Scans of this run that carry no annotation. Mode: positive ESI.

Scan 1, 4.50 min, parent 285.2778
m/z & RA \\
101.079 & 52 \\
154.159 & 64 \\
163.077 & 71 \\
175.022 & 41 \\
175.109 & 23 \\
175.151 & 59 \\
218.201 & 5 \\
223.135 & 63 \\
253.171 & 39 \\
261.845 & 100 \\
269.936 & 20 \\
285.280 & 74 \\

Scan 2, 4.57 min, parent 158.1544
m/z & RA \\
123.442 & 3 \\
158.155 & 100 \\

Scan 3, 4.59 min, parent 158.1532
m/z & RA \\
141.090 & 10 \\
158.156 & 100 \\

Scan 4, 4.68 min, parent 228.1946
m/z & RA \\
93.069 & 34 \\
110.103 & 39 \\
124.121 & 27 \\
149.097 & 31 \\
175.153 & 46 \\
187.030 & 31 \\
191.178 & 35 \\
198.134 & 38 \\
209.151 & 29 \\
211.134 & 38 \\
211.169 & 57 \\
212.135 & 26 \\
214.962 & 26 \\
228.192 & 100 \\

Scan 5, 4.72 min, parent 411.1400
m/z & RA \\
83.053 & 17 \\
165.091 & 25 \\
183.168 & 7 \\
216.076 & 35 \\
216.103 & 26 \\
217.071 & 34 \\
241.111 & 23 \\
313.205 & 21 \\
334.246 & 14 \\
366.101 & 5 \\
369.150 & 19 \\
411.138 & 100 \\

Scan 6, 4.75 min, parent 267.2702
m/z & RA \\
91.061 & 100 \\
98.103 & 96 \\
135.116 & 59 \\
172.099 & 61 \\
185.988 & 86 \\
191.106 & 69 \\
206.101 & 84 \\
227.102 & 81 \\
231.092 & 44 \\
252.097 & 37 \\
254.260 & 34 \\
256.160 & 73 \\
265.143 & 87 \\
265.253 & 69 \\

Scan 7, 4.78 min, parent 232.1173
m/z & RA \\
172.099 & 100 \\
212.914 & 42 \\
214.108 & 27 \\
215.122 & 55 \\

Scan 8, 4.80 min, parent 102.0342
m/z & RA \\
88.024 & 60 \\
90.524 & 100 \\
99.532 & 57 \\

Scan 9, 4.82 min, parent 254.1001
m/z & RA \\
109.097 & 24 \\
156.080 & 30 \\
159.021 & 30 \\
167.136 & 26 \\
171.955 & 29 \\
172.094 & 100 \\
173.099 & 25 \\
184.073 & 22 \\
185.110 & 38 \\
187.114 & 22 \\
191.144 & 27 \\
194.991 & 36 \\
228.122 & 25 \\
254.100 & 88 \\

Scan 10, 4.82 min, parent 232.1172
m/z & RA \\
119.087 & 40 \\
158.079 & 31 \\
172.098 & 100 \\
175.172 & 8 \\
185.053 & 22 \\
187.114 & 22 \\
191.117 & 40 \\
196.093 & 33 \\

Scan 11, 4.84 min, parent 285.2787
m/z & RA \\
90.064 & 30 \\
95.082 & 36 \\
97.103 & 58 \\
115.091 & 30 \\
161.070 & 50 \\
165.122 & 36 \\
171.008 & 37 \\
187.142 & 34 \\
196.177 & 34 \\
216.208 & 29 \\
240.235 & 40 \\
241.241 & 39 \\
268.993 & 30 \\
285.279 & 100 \\

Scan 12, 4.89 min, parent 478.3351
m/z & RA \\
85.031 & 11 \\
133.111 & 13 \\
165.091 & 13 \\
224.116 & 12 \\
281.271 & 15 \\
298.274 & 18 \\
306.946 & 11 \\
316.291 & 18 \\
317.285 & 15 \\
348.000 & 11 \\
358.287 & 13 \\
371.163 & 12 \\
424.314 & 11 \\
478.335 & 100 \\

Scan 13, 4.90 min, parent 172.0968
m/z & RA \\
81.070 & 35 \\
129.980 & 48 \\
131.932 & 50 \\
136.927 & 13 \\
137.095 & 37 \\
139.078 & 55 \\
141.033 & 52 \\
153.129 & 58 \\
155.106 & 100 \\
161.060 & 61 \\
163.138 & 67 \\

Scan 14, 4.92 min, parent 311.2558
m/z & RA \\
95.053 & 42 \\
108.042 & 42 \\
133.065 & 41 \\
143.106 & 32 \\
200.069 & 35 \\
200.199 & 42 \\
257.055 & 41 \\
261.035 & 58 \\
289.129 & 30 \\
293.169 & 28 \\
294.218 & 39 \\
298.022 & 28 \\
309.186 & 28 \\
311.257 & 100 \\

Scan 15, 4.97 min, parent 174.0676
m/z & RA \\
111.013 & 53 \\
127.022 & 81 \\
132.005 & 39 \\
136.024 & 41 \\
137.036 & 100 \\
137.836 & 41 \\
145.030 & 42 \\
146.041 & 48 \\
147.038 & 35 \\
155.050 & 79 \\
160.059 & 46 \\
163.059 & 49 \\
164.050 & 41 \\
172.065 & 39 \\

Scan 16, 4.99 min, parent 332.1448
m/z & RA \\
161.059 & 37 \\
161.133 & 25 \\
175.064 & 25 \\
178.033 & 24 \\
186.039 & 29 \\
207.052 & 34 \\
222.075 & 35 \\
224.064 & 31 \\
231.078 & 39 \\
237.092 & 25 \\
246.104 & 96 \\
273.150 & 25 \\
311.080 & 27 \\
332.147 & 100 \\

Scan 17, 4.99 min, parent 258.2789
m/z & RA \\
133.014 & 9 \\
161.027 & 9 \\
207.052 & 9 \\
214.254 & 9 \\
215.259 & 9 \\
222.177 & 13 \\
224.066 & 11 \\
226.085 & 9 \\
231.077 & 13 \\
236.084 & 10 \\
246.101 & 39 \\
249.107 & 9 \\
255.231 & 9 \\
258.280 & 100 \\

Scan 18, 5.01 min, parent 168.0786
m/z & RA \\
80.870 & 2 \\
84.955 & 17 \\
99.042 & 21 \\
110.033 & 17 \\
125.056 & 22 \\
127.059 & 15 \\
127.095 & 11 \\
134.034 & 19 \\
135.056 & 16 \\
135.084 & 4 \\
153.053 & 60 \\
154.058 & 19 \\
168.080 & 100 \\

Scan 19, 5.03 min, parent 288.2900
m/z & RA \\
85.104 & 12 \\
107.084 & 10 \\
133.026 & 12 \\
144.991 & 9 \\
169.046 & 10 \\
177.100 & 10 \\
194.069 & 19 \\
227.057 & 9 \\
227.207 & 11 \\
229.141 & 11 \\
231.102 & 45 \\
232.088 & 11 \\
258.100 & 10 \\
288.287 & 100 \\

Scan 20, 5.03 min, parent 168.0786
m/z & RA \\
100.078 & 33 \\
110.008 & 27 \\
125.987 & 18 \\
137.962 & 24 \\
138.036 & 27 \\
143.973 & 20 \\
149.966 & 27 \\
150.072 & 28 \\
151.042 & 21 \\
153.051 & 47 \\
154.060 & 20 \\
154.082 & 12 \\
168.077 & 100 \\

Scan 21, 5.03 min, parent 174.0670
m/z & RA \\
102.006 & 66 \\
118.018 & 67 \\
127.022 & 65 \\
132.012 & 75 \\
133.010 & 83 \\
133.037 & 81 \\
134.037 & 100 \\
146.042 & 59 \\
155.047 & 100 \\
156.110 & 72 \\
163.064 & 95 \\
164.033 & 58 \\
164.061 & 86 \\
172.079 & 79 \\

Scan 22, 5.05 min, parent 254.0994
m/z & RA \\
87.079 & 26 \\
115.074 & 17 \\
128.072 & 23 \\
172.096 & 76 \\
178.872 & 13 \\
181.086 & 26 \\
187.117 & 23 \\
194.075 & 14 \\
202.040 & 17 \\
217.077 & 17 \\
232.082 & 23 \\
237.216 & 26 \\
251.056 & 19 \\
254.100 & 100 \\

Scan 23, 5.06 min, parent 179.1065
m/z & RA \\
92.052 & 32 \\
119.092 & 40 \\
138.064 & 20 \\
139.111 & 34 \\
150.055 & 20 \\
151.073 & 33 \\
155.996 & 32 \\
159.032 & 38 \\
161.090 & 15 \\
164.081 & 55 \\
175.072 & 24 \\
179.105 & 100 \\

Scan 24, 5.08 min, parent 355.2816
m/z & RA \\
81.074 & 30 \\
113.135 & 17 \\
131.073 & 16 \\
164.083 & 16 \\
193.084 & 16 \\
209.120 & 22 \\
211.065 & 18 \\
221.058 & 19 \\
265.023 & 18 \\
269.022 & 16 \\
294.027 & 16 \\
302.012 & 17 \\
313.068 & 20 \\
355.282 & 100 \\

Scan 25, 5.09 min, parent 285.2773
m/z & RA \\
88.073 & 85 \\
109.101 & 79 \\
139.113 & 88 \\
146.106 & 85 \\
151.155 & 100 \\
157.078 & 77 \\
201.173 & 82 \\
209.123 & 78 \\
226.136 & 77 \\
237.093 & 84 \\
244.087 & 85 \\
267.159 & 75 \\
268.259 & 92 \\
285.274 & 86 \\

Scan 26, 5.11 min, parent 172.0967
m/z & RA \\
109.063 & 92 \\
109.101 & 88 \\
112.972 & 63 \\
113.963 & 63 \\
114.091 & 92 \\
130.019 & 100 \\
132.002 & 92 \\
150.011 & 85 \\
154.031 & 82 \\
163.036 & 83 \\
172.093 & 100 \\

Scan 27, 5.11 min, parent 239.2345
m/z & RA \\
85.102 & 53 \\
96.087 & 54 \\
137.129 & 43 \\
158.076 & 54 \\
161.135 & 40 \\
165.093 & 57 \\
172.099 & 100 \\
195.118 & 58 \\
197.996 & 58 \\
202.933 & 38 \\
220.096 & 70 \\
223.171 & 43 \\
229.105 & 47 \\
239.237 & 44 \\

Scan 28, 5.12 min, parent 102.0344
m/z & RA \\
76.105 & 8 \\
79.016 & 43 \\
88.024 & 100 \\
97.017 & 54 \\
100.032 & 45 \\

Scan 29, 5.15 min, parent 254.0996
m/z & RA \\
110.980 & 24 \\
134.064 & 22 \\
139.167 & 26 \\
153.121 & 21 \\
172.095 & 100 \\
173.102 & 36 \\
178.102 & 21 \\
181.086 & 21 \\
186.109 & 23 \\
197.119 & 21 \\
210.130 & 25 \\
211.172 & 22 \\
213.007 & 21 \\
251.067 & 21 \\

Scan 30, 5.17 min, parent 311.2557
m/z & RA \\
149.097 & 22 \\
155.175 & 16 \\
162.101 & 19 \\
197.139 & 18 \\
206.129 & 19 \\
217.098 & 22 \\
247.203 & 32 \\
253.902 & 18 \\
257.195 & 16 \\
275.202 & 26 \\
277.214 & 30 \\
278.187 & 17 \\
293.176 & 21 \\
311.254 & 100 \\

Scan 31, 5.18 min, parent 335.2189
m/z & RA \\
133.063 & 26 \\
151.089 & 22 \\
152.066 & 23 \\
152.101 & 21 \\
153.058 & 32 \\
185.075 & 25 \\
189.143 & 27 \\
244.109 & 21 \\
274.084 & 25 \\
295.202 & 24 \\
296.052 & 23 \\
319.236 & 25 \\
333.200 & 30 \\
335.223 & 100 \\

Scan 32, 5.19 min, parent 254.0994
m/z & RA \\
87.045 & 54 \\
88.052 & 16 \\
99.120 & 28 \\
133.065 & 20 \\
160.019 & 16 \\
172.097 & 100 \\
173.102 & 19 \\
177.034 & 19 \\
194.080 & 23 \\
195.971 & 25 \\
209.151 & 17 \\
213.077 & 19 \\
233.091 & 23 \\
254.099 & 65 \\

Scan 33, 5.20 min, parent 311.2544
m/z & RA \\
145.099 & 32 \\
149.024 & 34 \\
163.115 & 26 \\
172.100 & 29 \\
194.003 & 29 \\
196.113 & 30 \\
211.059 & 28 \\
228.140 & 32 \\
250.981 & 28 \\
251.119 & 26 \\
268.188 & 27 \\
277.219 & 28 \\
278.051 & 31 \\
311.254 & 100 \\

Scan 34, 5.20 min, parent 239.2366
m/z & RA \\
87.046 & 52 \\
95.087 & 57 \\
109.099 & 44 \\
109.989 & 48 \\
137.094 & 65 \\
155.007 & 62 \\
159.083 & 47 \\
168.054 & 43 \\
178.057 & 42 \\
196.065 & 63 \\
198.085 & 48 \\
203.146 & 44 \\
205.123 & 45 \\
224.104 & 100 \\

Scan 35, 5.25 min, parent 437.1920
m/z & RA \\
99.082 & 22 \\
159.118 & 22 \\
170.112 & 22 \\
183.079 & 22 \\
201.164 & 27 \\
209.077 & 22 \\
215.183 & 30 \\
231.102 & 100 \\
251.122 & 23 \\
320.193 & 23 \\
333.214 & 22 \\
364.251 & 22 \\
435.324 & 30 \\
437.191 & 46 \\

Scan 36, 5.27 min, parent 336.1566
m/z & RA \\
97.995 & 37 \\
133.091 & 39 \\
136.052 & 75 \\
154.990 & 41 \\
189.132 & 46 \\
215.177 & 39 \\
219.138 & 42 \\
253.108 & 39 \\
281.152 & 47 \\
294.136 & 43 \\
303.109 & 42 \\
311.185 & 37 \\
319.304 & 40 \\
336.154 & 100 \\

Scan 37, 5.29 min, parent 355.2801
m/z & RA \\
156.031 & 14 \\
193.086 & 23 \\
239.072 & 10 \\
255.130 & 10 \\
259.124 & 11 \\
293.189 & 12 \\
295.194 & 10 \\
305.179 & 10 \\
307.152 & 10 \\
311.687 & 11 \\
336.128 & 10 \\
336.251 & 11 \\
341.242 & 12 \\
355.280 & 100 \\

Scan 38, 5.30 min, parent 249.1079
m/z & RA \\
128.054 & 12 \\
131.082 & 14 \\
167.035 & 15 \\
172.094 & 29 \\
179.128 & 14 \\
193.004 & 14 \\
194.095 & 16 \\
208.129 & 16 \\
209.025 & 12 \\
209.082 & 15 \\
216.050 & 17 \\
223.064 & 14 \\
225.087 & 17 \\
249.110 & 100 \\

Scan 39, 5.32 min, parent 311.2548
m/z & RA \\
85.104 & 28 \\
86.058 & 26 \\
97.105 & 23 \\
137.097 & 28 \\
155.106 & 24 \\
157.100 & 25 \\
189.113 & 29 \\
193.084 & 26 \\
229.054 & 29 \\
236.023 & 23 \\
271.257 & 23 \\
284.147 & 23 \\
309.204 & 22 \\
311.254 & 100 \\

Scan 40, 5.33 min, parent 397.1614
m/z & RA \\
167.077 & 10 \\
185.067 & 9 \\
201.049 & 9 \\
216.077 & 46 \\
216.969 & 8 \\
218.089 & 9 \\
233.109 & 9 \\
235.093 & 8 \\
236.919 & 9 \\
275.118 & 8 \\
314.093 & 9 \\
339.204 & 8 \\
395.230 & 8 \\
397.162 & 100 \\

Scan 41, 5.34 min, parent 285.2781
m/z & RA \\
85.105 & 91 \\
105.077 & 82 \\
107.082 & 65 \\
121.063 & 65 \\
131.107 & 75 \\
191.188 & 72 \\
197.189 & 68 \\
200.176 & 76 \\
210.173 & 90 \\
212.080 & 62 \\
227.125 & 100 \\
275.079 & 93 \\
283.139 & 67 \\
285.277 & 78 \\

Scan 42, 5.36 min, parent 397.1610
m/z & RA \\
137.059 & 24 \\
216.078 & 31 \\
219.132 & 22 \\
220.143 & 24 \\
232.076 & 21 \\
254.096 & 19 \\
257.198 & 22 \\
261.122 & 24 \\
311.147 & 32 \\
321.204 & 23 \\
376.100 & 19 \\
395.146 & 34 \\
395.218 & 22 \\
397.161 & 100 \\

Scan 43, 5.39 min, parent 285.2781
m/z & RA \\
90.094 & 28 \\
101.069 & 35 \\
113.059 & 29 \\
131.107 & 31 \\
153.131 & 27 \\
155.111 & 34 \\
180.076 & 46 \\
182.074 & 29 \\
182.104 & 31 \\
197.127 & 32 \\
227.054 & 29 \\
227.126 & 29 \\
269.140 & 31 \\
285.278 & 100 \\

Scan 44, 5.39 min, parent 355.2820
m/z & RA \\
107.084 & 15 \\
119.085 & 15 \\
167.110 & 16 \\
172.094 & 16 \\
228.098 & 13 \\
269.267 & 13 \\
271.188 & 13 \\
293.230 & 14 \\
312.014 & 16 \\
313.286 & 14 \\
316.192 & 17 \\
335.166 & 14 \\
353.289 & 13 \\
355.282 & 100 \\

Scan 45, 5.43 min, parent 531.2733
m/z & RA \\
111.046 & 6 \\
119.086 & 100 \\
120.088 & 12 \\
133.065 & 8 \\
134.068 & 5 \\
263.128 & 10 \\
264.127 & 5 \\
397.196 & 13 \\
398.202 & 7 \\
411.181 & 4 \\
415.214 & 6 \\
434.681 & 5 \\
529.346 & 7 \\
531.271 & 24 \\

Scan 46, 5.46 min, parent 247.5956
m/z & RA \\
87.044 & 55 \\
135.079 & 49 \\
142.999 & 40 \\
169.051 & 83 \\
169.097 & 43 \\
174.076 & 39 \\
178.057 & 92 \\
178.104 & 68 \\
186.120 & 45 \\
191.034 & 43 \\
219.032 & 40 \\
227.082 & 54 \\
236.085 & 100 \\
245.099 & 99 \\

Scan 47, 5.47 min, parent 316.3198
m/z & RA \\
88.080 & 7 \\
99.079 & 5 \\
106.088 & 30 \\
153.126 & 6 \\
172.125 & 7 \\
173.120 & 5 \\
181.080 & 6 \\
199.097 & 5 \\
201.125 & 5 \\
205.180 & 5 \\
254.292 & 7 \\
257.077 & 6 \\
266.099 & 6 \\
316.321 & 100 \\

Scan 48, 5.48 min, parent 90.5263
m/z & RA \\
79.018 & 45 \\
81.522 & 43 \\
88.023 & 100 \\
90.523 & 14 \\

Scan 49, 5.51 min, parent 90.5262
m/z & RA \\
79.024 & 72 \\
87.005 & 55 \\
88.024 & 100 \\
88.521 & 54 \\
90.528 & 51 \\

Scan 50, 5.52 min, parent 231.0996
m/z & RA \\
93.012 & 32 \\
97.993 & 49 \\
100.072 & 33 \\
101.059 & 27 \\
110.108 & 30 \\
130.089 & 33 \\
141.092 & 43 \\
144.002 & 38 \\
158.962 & 32 \\
172.096 & 100 \\
173.099 & 28 \\
188.078 & 31 \\
189.132 & 39 \\
211.944 & 30 \\

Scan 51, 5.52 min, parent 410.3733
m/z & RA \\
133.102 & 7 \\
135.119 & 9 \\
188.078 & 7 \\
219.206 & 8 \\
239.137 & 8 \\
255.101 & 7 \\
265.192 & 7 \\
292.230 & 8 \\
338.339 & 16 \\
348.324 & 10 \\
359.260 & 8 \\
376.320 & 20 \\
393.354 & 7 \\
410.374 & 100 \\

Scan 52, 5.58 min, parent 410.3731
m/z & RA \\
123.122 & 20 \\
149.131 & 18 \\
172.091 & 19 \\
245.057 & 18 \\
255.079 & 17 \\
293.179 & 18 \\
321.314 & 22 \\
334.331 & 20 \\
348.345 & 18 \\
362.020 & 19 \\
369.208 & 20 \\
376.318 & 42 \\
393.333 & 25 \\
410.375 & 100 \\

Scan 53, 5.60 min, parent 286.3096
m/z & RA \\
84.056 & 16 \\
90.096 & 15 \\
131.107 & 13 \\
139.113 & 17 \\
157.125 & 15 \\
167.082 & 15 \\
167.105 & 13 \\
169.126 & 13 \\
173.152 & 20 \\
195.142 & 15 \\
227.975 & 16 \\
267.196 & 13 \\
271.146 & 22 \\
286.309 & 100 \\

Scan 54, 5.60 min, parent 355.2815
m/z & RA \\
97.044 & 14 \\
99.064 & 19 \\
130.028 & 14 \\
175.132 & 15 \\
176.120 & 15 \\
205.160 & 15 \\
219.138 & 14 \\
241.179 & 14 \\
248.966 & 15 \\
249.085 & 17 \\
261.189 & 17 \\
337.171 & 18 \\
353.731 & 15 \\
355.281 & 100 \\

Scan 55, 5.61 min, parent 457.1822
m/z & RA \\
211.114 & 10 \\
216.076 & 42 \\
219.053 & 11 \\
231.064 & 10 \\
235.060 & 11 \\
246.088 & 15 \\
251.181 & 11 \\
344.323 & 9 \\
353.088 & 11 \\
391.150 & 9 \\
415.153 & 9 \\
421.291 & 9 \\
455.275 & 14 \\
457.184 & 100 \\

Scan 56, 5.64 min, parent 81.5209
m/z & RA \\
79.016 & 100 \\

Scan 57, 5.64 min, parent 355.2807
m/z & RA \\
98.044 & 12 \\
135.084 & 10 \\
158.079 & 10 \\
180.036 & 13 \\
205.160 & 12 \\
256.112 & 14 \\
274.186 & 10 \\
293.175 & 10 \\
294.218 & 11 \\
312.140 & 12 \\
312.253 & 11 \\
331.295 & 16 \\
337.149 & 16 \\
355.280 & 100 \\

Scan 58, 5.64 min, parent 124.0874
m/z & RA \\
123.040 & 9 \\
123.090 & 18 \\
124.038 & 14 \\
124.087 & 100 \\

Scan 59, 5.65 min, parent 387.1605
m/z & RA \\
107.055 & 29 \\
136.924 & 44 \\
154.928 & 46 \\
157.120 & 27 \\
168.098 & 29 \\
190.952 & 31 \\
305.106 & 47 \\
323.120 & 75 \\
324.118 & 30 \\
341.130 & 87 \\
343.122 & 51 \\
347.140 & 33 \\
359.139 & 100 \\
385.289 & 58 \\

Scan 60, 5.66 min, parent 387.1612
m/z & RA \\
97.064 & 27 \\
136.922 & 44 \\
154.936 & 28 \\
169.157 & 34 \\
172.941 & 46 \\
305.108 & 27 \\
323.124 & 77 \\
323.702 & 27 \\
341.136 & 100 \\
348.163 & 35 \\
359.080 & 29 \\
364.019 & 32 \\
364.144 & 52 \\
378.912 & 27 \\

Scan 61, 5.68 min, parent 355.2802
m/z & RA \\
77.007 & 18 \\
126.135 & 16 \\
145.049 & 15 \\
177.122 & 13 \\
187.038 & 15 \\
200.108 & 14 \\
215.058 & 14 \\
243.141 & 15 \\
247.203 & 14 \\
270.279 & 14 \\
307.145 & 16 \\
327.667 & 17 \\
331.296 & 15 \\
355.282 & 100 \\

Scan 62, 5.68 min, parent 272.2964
m/z & RA \\
150.050 & 12 \\
170.164 & 18 \\
189.075 & 19 \\
189.121 & 11 \\
192.877 & 10 \\
204.125 & 17 \\
230.111 & 10 \\
231.099 & 10 \\
237.216 & 11 \\
240.146 & 12 \\
253.912 & 13 \\
254.286 & 10 \\
270.132 & 12 \\
272.295 & 100 \\

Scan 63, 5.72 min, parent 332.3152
m/z & RA \\
109.103 & 8 \\
118.091 & 10 \\
123.119 & 7 \\
189.135 & 9 \\
217.053 & 8 \\
220.110 & 9 \\
230.114 & 8 \\
260.130 & 14 \\
267.154 & 10 \\
284.294 & 19 \\
285.293 & 9 \\
295.129 & 8 \\
330.298 & 14 \\
332.315 & 100 \\

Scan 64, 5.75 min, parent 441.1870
m/z & RA \\
93.075 & 16 \\
115.074 & 11 \\
169.020 & 10 \\
181.121 & 12 \\
201.043 & 11 \\
216.077 & 22 \\
217.078 & 14 \\
218.083 & 13 \\
225.156 & 12 \\
359.180 & 11 \\
375.083 & 12 \\
397.220 & 11 \\
425.255 & 11 \\
441.188 & 100 \\

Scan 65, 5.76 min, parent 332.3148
m/z & RA \\
97.105 & 21 \\
105.069 & 20 \\
131.038 & 20 \\
136.079 & 24 \\
175.006 & 22 \\
179.109 & 21 \\
199.103 & 22 \\
223.117 & 23 \\
256.156 & 22 \\
269.087 & 22 \\
312.112 & 23 \\
314.304 & 21 \\
330.295 & 24 \\
332.315 & 100 \\

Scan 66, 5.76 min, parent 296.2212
m/z & RA \\
95.090 & 67 \\
107.049 & 48 \\
149.057 & 67 \\
151.062 & 40 \\
164.117 & 41 \\
167.070 & 100 \\
168.069 & 47 \\
209.120 & 51 \\
223.153 & 43 \\
226.111 & 44 \\
231.171 & 41 \\
245.121 & 40 \\
257.248 & 60 \\
296.218 & 62 \\

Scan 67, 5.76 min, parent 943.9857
m/z & RA \\
177.100 & 84 \\
240.134 & 73 \\
317.027 & 66 \\
317.165 & 63 \\
318.188 & 70 \\
321.214 & 60 \\
347.710 & 66 \\
369.213 & 60 \\
413.090 & 67 \\
426.195 & 100 \\
482.288 & 79 \\
517.337 & 63 \\
580.245 & 67 \\
774.104 & 65 \\

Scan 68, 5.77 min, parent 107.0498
m/z & RA \\
79.057 & 10 \\
107.050 & 100 \\

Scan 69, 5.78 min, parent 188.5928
m/z & RA \\
87.044 & 38 \\
130.089 & 42 \\
139.000 & 16 \\
147.074 & 41 \\
155.998 & 27 \\
156.085 & 30 \\
157.055 & 38 \\
159.072 & 34 \\
168.083 & 35 \\
175.101 & 18 \\
177.085 & 35 \\
177.212 & 29 \\
185.966 & 27 \\
186.092 & 100 \\

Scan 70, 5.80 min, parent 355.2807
m/z & RA \\
121.103 & 14 \\
126.084 & 14 \\
138.074 & 23 \\
140.111 & 13 \\
191.125 & 14 \\
203.991 & 14 \\
218.109 & 14 \\
290.056 & 16 \\
295.187 & 14 \\
317.165 & 17 \\
331.210 & 18 \\
339.090 & 16 \\
347.144 & 17 \\
355.282 & 100 \\

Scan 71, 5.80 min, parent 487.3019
m/z & RA \\
125.005 & 31 \\
164.081 & 29 \\
169.022 & 51 \\
184.089 & 44 \\
186.047 & 42 \\
186.118 & 30 \\
191.144 & 29 \\
229.078 & 29 \\
242.208 & 37 \\
258.079 & 29 \\
282.133 & 36 \\
303.844 & 28 \\
436.210 & 33 \\
487.301 & 100 \\

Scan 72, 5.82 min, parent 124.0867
m/z & RA \\
100.030 & 11 \\
124.088 & 100 \\

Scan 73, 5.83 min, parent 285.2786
m/z & RA \\
89.057 & 42 \\
117.087 & 54 \\
131.111 & 57 \\
164.996 & 55 \\
167.141 & 47 \\
174.959 & 42 \\
181.153 & 46 \\
249.248 & 44 \\
252.179 & 46 \\
254.134 & 53 \\
256.163 & 63 \\
267.268 & 47 \\
268.146 & 55 \\
285.279 & 100 \\

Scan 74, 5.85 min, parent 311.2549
m/z & RA \\
95.088 & 36 \\
119.035 & 33 \\
125.097 & 40 \\
155.106 & 38 \\
163.077 & 33 \\
172.094 & 36 \\
187.112 & 39 \\
216.115 & 36 \\
263.137 & 44 \\
270.816 & 37 \\
279.169 & 34 \\
281.730 & 38 \\
293.210 & 100 \\
311.256 & 84 \\

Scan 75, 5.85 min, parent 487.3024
m/z & RA \\
109.105 & 22 \\
119.090 & 17 \\
133.090 & 17 \\
211.172 & 17 \\
233.021 & 18 \\
238.992 & 20 \\
272.247 & 17 \\
279.196 & 19 \\
280.257 & 16 \\
301.278 & 19 \\
444.323 & 16 \\
468.230 & 16 \\
485.321 & 38 \\
487.303 & 100 \\

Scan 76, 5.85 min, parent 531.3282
m/z & RA \\
124.999 & 34 \\
169.031 & 27 \\
187.106 & 24 \\
194.992 & 24 \\
248.969 & 24 \\
300.175 & 24 \\
371.212 & 27 \\
429.310 & 29 \\
429.343 & 28 \\
433.188 & 24 \\
454.938 & 24 \\
519.491 & 27 \\
529.348 & 76 \\
531.322 & 100 \\

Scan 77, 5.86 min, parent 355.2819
m/z & RA \\
95.087 & 17 \\
141.108 & 15 \\
201.125 & 34 \\
203.146 & 23 \\
226.112 & 17 \\
256.131 & 20 \\
277.253 & 17 \\
297.220 & 17 \\
299.727 & 18 \\
313.726 & 23 \\
319.116 & 19 \\
331.306 & 17 \\
345.723 & 15 \\
355.282 & 100 \\

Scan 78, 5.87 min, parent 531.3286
m/z & RA \\
125.001 & 36 \\
134.090 & 17 \\
213.048 & 21 \\
217.016 & 16 \\
225.108 & 16 \\
248.116 & 23 \\
276.112 & 16 \\
319.034 & 18 \\
353.230 & 17 \\
363.146 & 19 \\
440.706 & 16 \\
528.332 & 16 \\
529.345 & 36 \\
531.326 & 100 \\

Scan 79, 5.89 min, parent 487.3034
m/z & RA \\
100.074 & 22 \\
110.106 & 21 \\
165.160 & 21 \\
169.026 & 37 \\
172.098 & 35 \\
202.110 & 22 \\
213.030 & 23 \\
245.219 & 31 \\
254.096 & 21 \\
324.257 & 25 \\
388.739 & 23 \\
395.743 & 22 \\
452.194 & 32 \\
487.301 & 100 \\

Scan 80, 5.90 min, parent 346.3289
m/z & RA \\
126.068 & 48 \\
136.072 & 52 \\
140.064 & 43 \\
225.138 & 43 \\
249.066 & 42 \\
249.101 & 45 \\
284.305 & 45 \\
310.311 & 100 \\
311.164 & 44 \\
317.208 & 42 \\
328.326 & 61 \\
329.324 & 54 \\
344.223 & 44 \\
346.329 & 70 \\

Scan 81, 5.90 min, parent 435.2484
m/z & RA \\
140.052 & 21 \\
218.033 & 18 \\
229.144 & 20 \\
269.812 & 18 \\
296.035 & 18 \\
311.052 & 23 \\
317.222 & 20 \\
318.200 & 20 \\
329.184 & 23 \\
347.214 & 19 \\
355.286 & 36 \\
356.284 & 25 \\
433.267 & 23 \\
435.244 & 100 \\

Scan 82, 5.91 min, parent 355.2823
m/z & RA \\
107.047 & 12 \\
151.108 & 12 \\
153.058 & 13 \\
163.041 & 13 \\
226.109 & 14 \\
241.080 & 12 \\
265.179 & 14 \\
284.301 & 14 \\
285.113 & 13 \\
297.319 & 13 \\
335.122 & 13 \\
340.295 & 13 \\
353.133 & 12 \\
355.285 & 100 \\

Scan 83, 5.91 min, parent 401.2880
m/z & RA \\
87.048 & 16 \\
149.097 & 15 \\
167.110 & 17 \\
179.074 & 16 \\
212.091 & 16 \\
243.131 & 20 \\
254.099 & 16 \\
255.136 & 15 \\
256.217 & 16 \\
267.082 & 18 \\
290.123 & 17 \\
299.108 & 15 \\
399.303 & 25 \\
401.287 & 100 \\

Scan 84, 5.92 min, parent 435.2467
m/z & RA \\
145.049 & 26 \\
165.996 & 24 \\
202.104 & 24 \\
225.028 & 24 \\
257.150 & 23 \\
332.232 & 26 \\
348.219 & 23 \\
351.066 & 23 \\
352.106 & 26 \\
355.282 & 74 \\
356.282 & 26 \\
356.312 & 37 \\
374.202 & 27 \\
435.249 & 100 \\

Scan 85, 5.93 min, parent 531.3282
m/z & RA \\
144.116 & 25 \\
171.122 & 24 \\
205.043 & 21 \\
255.106 & 25 \\
357.149 & 27 \\
359.701 & 28 \\
469.900 & 24 \\
489.493 & 23 \\
511.017 & 21 \\
511.383 & 27 \\
512.024 & 22 \\
528.404 & 28 \\
529.413 & 25 \\
531.328 & 100 \\

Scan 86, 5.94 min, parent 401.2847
m/z & RA \\
89.061 & 14 \\
134.064 & 14 \\
167.071 & 12 \\
171.135 & 15 \\
173.104 & 13 \\
178.947 & 12 \\
199.072 & 13 \\
229.156 & 12 \\
254.244 & 12 \\
334.155 & 14 \\
382.314 & 13 \\
399.246 & 12 \\
399.309 & 59 \\
401.287 & 100 \\

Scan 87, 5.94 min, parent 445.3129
m/z & RA \\
119.085 & 9 \\
188.097 & 8 \\
190.104 & 9 \\
204.995 & 8 \\
242.153 & 9 \\
248.132 & 10 \\
254.107 & 8 \\
257.252 & 8 \\
312.249 & 8 \\
347.032 & 9 \\
369.139 & 8 \\
423.142 & 9 \\
443.473 & 8 \\
445.315 & 100 \\

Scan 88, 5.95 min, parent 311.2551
m/z & RA \\
133.099 & 47 \\
149.053 & 55 \\
167.143 & 57 \\
169.198 & 49 \\
206.115 & 47 \\
217.191 & 49 \\
228.065 & 49 \\
229.198 & 54 \\
242.143 & 47 \\
278.223 & 50 \\
279.093 & 59 \\
293.214 & 100 \\
295.276 & 52 \\
311.255 & 57 \\

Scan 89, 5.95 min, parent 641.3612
m/z & RA \\
167.071 & 27 \\
172.101 & 22 \\
213.115 & 21 \\
321.147 & 24 \\
371.994 & 25 \\
400.185 & 22 \\
520.898 & 27 \\
531.299 & 22 \\
543.382 & 29 \\
561.390 & 60 \\
562.392 & 21 \\
603.747 & 20 \\
623.339 & 25 \\
641.365 & 100 \\

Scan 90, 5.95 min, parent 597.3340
m/z & RA \\
89.059 & 47 \\
203.047 & 25 \\
223.096 & 30 \\
225.120 & 28 \\
255.107 & 25 \\
323.086 & 25 \\
363.038 & 23 \\
401.089 & 25 \\
411.141 & 33 \\
434.107 & 28 \\
467.180 & 41 \\
517.367 & 60 \\
594.381 & 26 \\
597.336 & 100 \\

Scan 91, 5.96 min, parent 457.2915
m/z & RA \\
125.001 & 22 \\
169.025 & 6 \\
171.062 & 5 \\
177.114 & 8 \\
213.050 & 6 \\
257.079 & 5 \\
275.091 & 31 \\
276.158 & 6 \\
345.235 & 5 \\
397.347 & 5 \\
399.160 & 6 \\
454.395 & 7 \\
455.314 & 8 \\
457.292 & 100 \\

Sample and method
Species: Homo sapiens
Instrument: maXis
Preparation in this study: Swab samples extracted and analysed by LC-MS/MS on a maXis QTOF instrument; samples run in 96-well plates.
This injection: material: skin of right hand
Title: Amazon skin and environmental samples
